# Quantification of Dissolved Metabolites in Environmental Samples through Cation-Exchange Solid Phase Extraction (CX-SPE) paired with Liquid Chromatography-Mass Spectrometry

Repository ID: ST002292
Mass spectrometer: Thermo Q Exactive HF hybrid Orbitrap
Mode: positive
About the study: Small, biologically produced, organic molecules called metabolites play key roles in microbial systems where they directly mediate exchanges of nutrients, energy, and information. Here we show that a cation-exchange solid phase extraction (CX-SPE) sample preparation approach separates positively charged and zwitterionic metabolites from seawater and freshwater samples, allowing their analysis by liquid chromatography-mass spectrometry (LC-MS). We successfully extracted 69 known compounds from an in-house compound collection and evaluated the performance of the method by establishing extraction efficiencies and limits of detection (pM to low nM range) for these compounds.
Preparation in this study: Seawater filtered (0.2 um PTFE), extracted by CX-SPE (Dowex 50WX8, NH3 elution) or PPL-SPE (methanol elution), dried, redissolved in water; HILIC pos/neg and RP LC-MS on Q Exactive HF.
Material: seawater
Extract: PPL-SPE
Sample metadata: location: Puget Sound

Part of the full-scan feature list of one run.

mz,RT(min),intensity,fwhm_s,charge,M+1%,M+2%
257.057,1.69,1.2e5,9,-,-,-
328.175,1.69,1.2e5,26,-,-,-
356.207,1.69,1.2e5,29,-,-,-
368.207,1.69,1.1e5,31,-,-,-
402.270,1.69,1.1e5,11,-,-,-
373.233,1.69,1.1e5,13,-,-,-
373.196,1.69,1.0e5,18,-,-,-
274.084,1.69,1.0e5,8,-,-,-
237.112,1.69,1.0e5,20,-,-,-
327.191,1.69,1.0e5,17,-,-,-
396.201,1.69,1.0e5,28,-,-,-
398.217,1.69,9.7e4,45,-,-,-
312.180,1.69,9.5e4,23,-,-,-
241.107,1.69,9.5e4,21,-,-,-
264.180,1.69,9.3e4,7,-,-,-
366.191,1.69,9.1e4,27,-,-,-
99.044,1.69,8.9e4,21,-,-,-
380.206,1.69,8.8e4,28,-,-,-
360.238,1.69,8.7e4,17,-,-,-
338.196,1.69,8.7e4,20,-,-,-
295.154,1.69,8.5e4,29,-,-,-
388.197,1.69,8.1e4,38,-,-,-
370.222,1.69,7.9e4,29,-,-,-
336.180,1.69,7.7e4,39,-,-,-
279.122,1.69,7.6e4,29,-,-,-
117.070,1.69,7.5e4,7,-,-,-
284.186,1.69,7.3e4,13,-,-,-
369.201,1.69,7.1e4,35,-,-,-
207.095,1.69,7.1e4,10,-,-,-
147.102,1.69,7.0e4,5,-,-,-
233.117,1.69,6.9e4,6,-,-,-
339.192,1.69,6.7e4,19,-,-,-
381.202,1.69,6.7e4,17,-,-,-
319.154,1.69,6.6e4,23,-,-,-
249.112,1.69,6.5e4,12,-,-,-
323.185,1.69,6.4e4,25,-,-,-
325.164,1.69,6.4e4,21,-,-,-
281.175,1.69,6.3e4,12,-,-,-
259.117,1.69,6.2e4,7,-,-,-
285.133,1.69,5.8e4,13,-,-,-
